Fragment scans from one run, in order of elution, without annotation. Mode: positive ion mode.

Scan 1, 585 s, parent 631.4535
158.9310	7
158.9657	51
200.9581	7
216.9161	9
226.9522	100
294.9385	6
563.4642	51
564.4160	7
564.4578	19
565.4514	8

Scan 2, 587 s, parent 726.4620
685.4349	100
686.4382	46
687.4409	11
688.4459	1
726.4630	2

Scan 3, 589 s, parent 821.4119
216.9250	5
226.9479	3
685.3208	8
685.4377	100
686.2479	2
686.4437	41
687.4401	14
688.4429	3
726.4144	2
727.4225	2

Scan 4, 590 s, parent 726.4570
685.4351	100
686.4386	48
687.4412	11
688.4433	1
703.4420	1
726.4659	1

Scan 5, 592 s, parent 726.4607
685.4332	100
686.2216	1
686.4368	41
687.4387	10
688.4396	2
703.4402	1
726.4530	2

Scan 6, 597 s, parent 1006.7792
158.9652	9
226.9525	100
270.9781	21
294.9466	11
336.9307	13
362.9176	24
430.9130	34
498.8775	11
528.8651	13
598.8619	9

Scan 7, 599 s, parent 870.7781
158.9642	24
200.9385	12
200.9563	12
216.9212	11
226.9498	100
243.9359	9
270.9827	12
294.9509	20
362.8979	11
362.9268	22

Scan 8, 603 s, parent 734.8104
158.9669	47
200.9570	15
218.9179	9
226.8910	12
226.9148	13
226.9511	100
270.9681	13
270.9899	11
362.9077	10
392.8808	9

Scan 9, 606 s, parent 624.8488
200.9560	10
216.9233	19
226.9506	25
393.9646	7
475.9828	7
477.9837	8
540.0051	25
622.0270	100
622.9391	8
623.0302	27

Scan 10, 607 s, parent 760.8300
135.0075	14
158.9691	22
200.9556	10
216.9234	41
218.9154	15
226.9534	100
294.9405	7
352.9023	19
353.9166	7
362.9315	8

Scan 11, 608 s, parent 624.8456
158.9672	12
200.9561	7
216.9206	15
226.9496	25
456.0005	7
477.9895	8
540.0097	18
558.0242	9
622.0280	100
623.0250	16

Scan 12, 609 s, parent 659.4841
226.9469	4
301.2178	3
370.7269	7
588.5384	3
589.5078	7
591.3587	7
591.4944	100
592.3805	6
592.5029	38
593.5008	13

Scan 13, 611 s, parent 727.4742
158.9661	4
591.3415	4
591.3920	11
591.4901	100
592.4977	38
593.4484	3
593.5105	9
685.4353	29
686.4379	13
687.4306	4

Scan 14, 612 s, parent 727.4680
158.9626	5
591.3152	2
591.4927	100
592.4951	42
593.4999	9
685.3687	3
685.4310	20
686.4270	10
687.4028	2
725.5753	3

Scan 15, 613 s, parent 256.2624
256.1580	4
256.2169	12
256.2630	100

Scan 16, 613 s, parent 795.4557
158.9654	100
159.9652	4
200.9489	6
226.9525	67
239.2566	4
591.2818	4
591.4908	53
592.4819	20
593.5017	8

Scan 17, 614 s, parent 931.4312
158.9653	28
176.9766	2
216.9229	2
226.9516	100
227.9580	5
294.9346	13
362.8886	2
362.9266	2
591.5009	4
592.4695	2

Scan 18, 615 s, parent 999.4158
158.9677	24
216.9237	3
226.9506	100
227.9435	3
228.9534	3
270.9760	3
294.9392	15
362.9266	17
430.9029	6
591.4933	4

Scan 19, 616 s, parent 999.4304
158.9654	20
216.9266	4
226.9527	100
227.9500	4
243.9389	3
270.9828	3
294.9372	14
362.9177	11
430.9010	3
591.4521	3

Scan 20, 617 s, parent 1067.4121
135.0017	4
158.9682	11
226.8996	5
226.9502	100
227.9404	4
270.9794	4
294.9282	12
362.9237	14
420.8851	3
430.9139	5

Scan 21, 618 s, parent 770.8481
135.0051	3
158.9657	19
200.9472	3
216.9147	3
226.9517	100
227.9528	9
294.9260	10
362.9286	22
430.8808	2
430.9232	2

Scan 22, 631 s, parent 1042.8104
158.9671	18
226.9520	100
294.9495	10
362.9202	52
430.9033	43
498.9050	24
566.8879	18
634.8634	11
634.8976	12
838.8165	8

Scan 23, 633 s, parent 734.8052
134.0169	8
158.9655	60
226.8886	7
226.9512	100
227.9566	8
243.9447	12
256.9596	12
270.0001	7
294.9333	9
362.9167	12

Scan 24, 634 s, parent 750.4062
158.9711	5
218.9133	6
226.9559	17
270.9735	5
693.3376	6
709.3817	100
710.3847	51
711.2855	7
711.3776	54
712.3901	13

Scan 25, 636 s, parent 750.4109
158.9652	12
226.9526	13
270.9774	10
709.2275	4
709.3814	100
710.3896	43
711.2520	5
711.3772	54
712.3841	20
750.4044	5

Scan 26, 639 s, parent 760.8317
158.9647	24
200.9551	18
216.8878	14
216.9240	51
218.9144	22
226.9526	100
270.9763	10
294.9446	17
352.8975	19
420.8894	16

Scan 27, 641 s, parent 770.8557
135.0050	2
158.9668	18
159.9660	2
216.9285	2
226.9534	100
227.9540	4
294.9291	6
362.9266	19
430.9160	7
498.9002	3

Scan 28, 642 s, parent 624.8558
158.9634	10
216.9243	15
218.9191	6
226.9513	28
455.9853	6
476.0051	5
477.9793	6
540.0065	17
622.0310	100
623.0370	22

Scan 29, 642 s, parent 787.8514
158.9669	32
200.9507	12
216.9333	13
226.9536	100
243.9425	22
244.9891	22
270.9739	13
294.9564	12
312.0463	12
362.9337	12

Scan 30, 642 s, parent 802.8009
134.0261	4
158.9655	22
200.9549	5
226.9524	100
243.9293	5
270.9813	11
294.9464	6
362.9260	17
392.9006	7
430.9169	11

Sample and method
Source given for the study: animalia
Mass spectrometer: maXis
Preparation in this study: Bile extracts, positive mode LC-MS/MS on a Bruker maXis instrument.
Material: bile
Method: positive mode LC-MS/MS, maXis
Dataset: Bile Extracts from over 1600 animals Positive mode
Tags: Bile Acids, Animals, Bile Salts
Accession: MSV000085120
